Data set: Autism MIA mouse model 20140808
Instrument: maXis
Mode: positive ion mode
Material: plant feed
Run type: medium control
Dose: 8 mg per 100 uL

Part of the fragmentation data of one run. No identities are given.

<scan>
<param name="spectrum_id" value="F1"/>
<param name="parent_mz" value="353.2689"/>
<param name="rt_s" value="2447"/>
<moz>353.267 331.311 139.114 247.241 209.072 49.901 317.140 182.099 351.237 339.316 351.133 103.054 192.013 309.136</moz>
<rel_int>1.00 0.12 0.10 0.10 0.09 0.08 0.08 0.08 0.08 0.08 0.07 0.07 0.07 0.07</rel_int>
</scan>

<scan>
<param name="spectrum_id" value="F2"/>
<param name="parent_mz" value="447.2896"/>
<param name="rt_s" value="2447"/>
<moz>447.284 379.277 445.300 444.268 184.115 250.023 188.106 223.060 216.140 267.083 431.271 211.148 379.200 395.198</moz>
<rel_int>1.00 0.57 0.27 0.20 0.19 0.16 0.16 0.16 0.15 0.15 0.15 0.15 0.15 0.15</rel_int>
</scan>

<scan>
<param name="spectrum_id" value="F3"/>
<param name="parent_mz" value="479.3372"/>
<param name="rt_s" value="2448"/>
<moz>479.331 477.306 379.281 165.091 386.239 175.035 477.369 315.392 477.324 321.172 326.153 424.290 441.124 112.088</moz>
<rel_int>1.00 0.18 0.15 0.14 0.13 0.13 0.13 0.12 0.12 0.12 0.11 0.11 0.11 0.11</rel_int>
</scan>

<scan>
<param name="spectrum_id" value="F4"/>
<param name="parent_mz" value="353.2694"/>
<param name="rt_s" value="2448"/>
<moz>353.267 339.286 84.111 351.247 265.250 158.001 309.214 281.093 307.032 107.085 283.257 311.133 247.243 209.205</moz>
<rel_int>1.00 0.09 0.09 0.09 0.08 0.08 0.08 0.08 0.07 0.06 0.06 0.06 0.06 0.05</rel_int>
</scan>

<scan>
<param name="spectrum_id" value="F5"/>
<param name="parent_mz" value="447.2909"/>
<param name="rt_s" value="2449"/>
<moz>379.284 447.285 202.134 378.272 246.045 217.120 310.004 380.313 413.293 444.326 310.176 428.360 369.186 431.267</moz>
<rel_int>1.00 0.82 0.34 0.32 0.31 0.30 0.30 0.27 0.27 0.27 0.27 0.27 0.25 0.25</rel_int>
</scan>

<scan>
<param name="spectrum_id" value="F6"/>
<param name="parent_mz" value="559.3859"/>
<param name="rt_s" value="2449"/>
<moz>559.378 557.348 557.450 202.122 420.284 168.061 304.259 231.104 201.084 517.375 341.183 174.091 557.849 106.046</moz>
<rel_int>1.00 0.25 0.21 0.20 0.18 0.15 0.15 0.13 0.12 0.12 0.11 0.11 0.11 0.11</rel_int>
</scan>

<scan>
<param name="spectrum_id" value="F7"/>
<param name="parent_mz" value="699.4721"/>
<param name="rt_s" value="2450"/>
<moz>699.465 697.418 371.166 375.220 263.125 373.172 435.262 372.186 640.431 684.694 697.593 371.252 696.563 394.250</moz>
<rel_int>1.00 0.15 0.14 0.12 0.10 0.09 0.09 0.09 0.09 0.09 0.09 0.09 0.09 0.08</rel_int>
</scan>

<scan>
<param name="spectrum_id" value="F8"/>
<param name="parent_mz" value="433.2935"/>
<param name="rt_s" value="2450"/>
<moz>433.294 431.348 431.280 367.186 431.307 97.078 321.142 324.138 431.191 154.983 217.147 364.230 389.208 401.216</moz>
<rel_int>1.00 0.27 0.20 0.18 0.17 0.16 0.16 0.16 0.15 0.15 0.15 0.14 0.14 0.14</rel_int>
</scan>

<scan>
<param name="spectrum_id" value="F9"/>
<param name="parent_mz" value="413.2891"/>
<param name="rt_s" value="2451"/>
<moz>289.141 233.084 177.030 149.136 315.304 177.020 189.089 283.073 209.133 375.272 411.271 327.142 335.410 149.046</moz>
<rel_int>1.00 0.95 0.71 0.66 0.62 0.61 0.61 0.55 0.54 0.52 0.52 0.49 0.49 0.47</rel_int>
</scan>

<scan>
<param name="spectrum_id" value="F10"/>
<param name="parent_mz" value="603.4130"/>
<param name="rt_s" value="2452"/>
<moz>603.411 325.210 601.442 600.433 326.212 275.099 301.943 601.450 255.134 179.779 475.197 285.094 421.157 538.366</moz>
<rel_int>1.00 0.71 0.41 0.40 0.35 0.30 0.29 0.29 0.27 0.27 0.27 0.26 0.26 0.25</rel_int>
</scan>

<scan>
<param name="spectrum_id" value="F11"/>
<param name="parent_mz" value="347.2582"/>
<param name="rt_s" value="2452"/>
<moz>345.242 347.258 132.085 194.044 218.144 130.085 125.007 152.099 302.164 313.262 305.193 283.060 298.225 203.091</moz>
<rel_int>1.00 0.75 0.50 0.46 0.44 0.41 0.40 0.36 0.36 0.36 0.35 0.33 0.31 0.30</rel_int>
</scan>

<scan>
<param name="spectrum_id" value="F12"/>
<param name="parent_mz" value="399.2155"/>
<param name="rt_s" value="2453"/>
<moz>399.212 397.310 298.696 147.117 244.083 338.217 243.071 380.316 172.118 151.098 322.186 354.222 379.305 248.177</moz>
<rel_int>1.00 0.15 0.13 0.12 0.10 0.09 0.09 0.09 0.09 0.09 0.09 0.09 0.08 0.08</rel_int>
</scan>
